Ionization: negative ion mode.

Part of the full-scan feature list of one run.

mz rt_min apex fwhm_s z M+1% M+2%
451.330 16.06 1.0e2 3 - - -
781.392 16.06 7.2e1 9 - - -
782.382 16.08 1.1e2 15 - - -
667.504 16.09 8.8e1 44 - - -
809.398 16.10 2.0e2 13 - - -
575.434 16.10 7.7e1 5 1 29 -
844.363 16.12 1.1e2 3 - - -
772.423 16.13 1.4e2 12 - - -
698.513 16.13 1.3e2 11 - - -
199.804 16.13 9.5e1 16 - - -
451.337 16.13 9.1e1 4 - - -
715.515 16.13 8.0e1 3 - - -
808.382 16.14 4.1e2 21 - - -
773.417 16.14 1.1e2 11 - - -
465.338 16.14 1.0e2 18 - - -
195.810 16.15 1.6e2 53 - - -
846.366 16.15 1.3e2 13 1 62 49
773.427 16.15 1.1e2 7 - - -
811.384 16.16 1.6e2 14 - - -
741.477 16.17 8.4e1 11 1 63 -
783.416 16.17 8.3e1 12 - - -
481.330 16.20 2.0e2 7 1 38 -
846.354 16.20 1.2e2 9 - - -
812.384 16.20 9.7e1 16 - - -
810.383 16.21 3.1e2 25 - - -
809.386 16.21 2.3e2 12 - - -
700.511 16.21 8.0e1 34 - - -
844.371 16.22 1.2e2 18 - - -
683.505 16.23 5.5e3 19 1 46 -
686.514 16.23 1.8e2 14 - - -
627.437 16.24 1.4e2 15 1 51 29
712.547 16.24 8.3e1 6 - - -
819.609 16.26 7.5e1 21 - - -
197.807 16.27 2.0e2 53 - - -
162.839 16.27 1.6e2 58 - - -
627.445 16.27 1.2e2 12 1 57 -
812.374 16.29 7.9e1 12 - - -
773.400 16.29 7.2e1 5 - - -
847.613 16.30 2.7e2 56 - - -
467.317 16.30 1.2e2 6 - - -
715.501 16.30 8.7e1 11 1 38 -
811.383 16.32 1.3e2 9 - - -
573.427 16.33 3.2e3 26 - - -
495.341 16.33 1.8e2 5 1 37 -
482.328 16.33 9.0e1 5 1 51 -
715.489 16.35 8.2e1 3 - - -
574.436 16.35 7.4e2 27 - - -
700.508 16.36 8.0e1 6 - - -
572.412 16.37 6.1e3 36 - - -
160.841 16.37 1.6e2 58 - - -
199.805 16.37 1.0e2 22 - - -
712.524 16.38 1.1e2 7 - - -
219.845 16.38 9.6e1 29 - - -
803.562 16.39 8.2e1 11 1 79 -
831.595 16.41 8.7e1 15 - - -
575.439 16.41 1.8e2 24 - - -
467.324 16.41 1.2e2 3 - - -
682.526 16.41 1.1e2 4 - - -
221.838 16.42 7.2e1 9 - - -
423.325 16.44 1.8e2 4 1 39 -
495.306 16.45 1.1e3 4 1 36 -
714.487 16.45 1.6e2 27 - - -
848.616 16.45 8.3e1 30 - - -
682.515 16.46 1.2e2 4 - - -
641.461 16.46 1.0e2 11 - - -
219.845 16.46 8.3e1 11 - - -
614.463 16.47 1.6e2 10 - - -
686.509 16.47 1.1e2 6 - - -
437.335 16.49 8.8e1 9 1 33 -
1069.063 16.49 7.5e1 4 - - -
711.506 16.51 4.4e2 8 1 48 -
613.458 16.52 3.2e2 11 - - -
1068.070 16.52 9.0e1 11 - - -
1070.073 16.52 7.6e1 11 1 62 40
523.341 16.53 2.5e2 5 1 41 -
467.323 16.53 1.3e2 7 - - -
509.335 16.53 1.3e2 3 - - -
681.519 16.54 2.6e2 23 1 61 -
134.865 16.54 1.4e2 21 - - -
549.465 16.55 1.3e2 12 1 38 -
263.166 16.55 7.7e1 20 - - -
671.513 16.56 1.4e2 11 - - -
451.312 16.57 2.0e3 2 - - -
452.322 16.57 7.1e2 4 1 22 5
725.535 16.59 8.9e1 7 - - -
801.572 16.59 7.7e1 5 - - -
759.532 16.59 7.6e1 4 - - -
467.342 16.60 3.6e2 4 1 34 -
481.330 16.61 1.5e2 26 - - -
1005.694 16.61 8.3e1 7 1 65 -
437.338 16.63 7.4e1 8 - - -
136.890 16.63 7.4e1 4 - - -
773.566 16.63 2.1e2 8 - - -
134.892 16.65 1.4e2 7 - - -
775.558 16.66 9.0e1 6 - - -
509.349 16.66 8.0e1 5 - - -
686.502 16.67 1.3e2 22 - - -
657.507 16.67 9.6e1 10 1 35 -
549.467 16.67 7.0e1 2 - - -
817.606 16.68 5.6e2 22 1 62 -
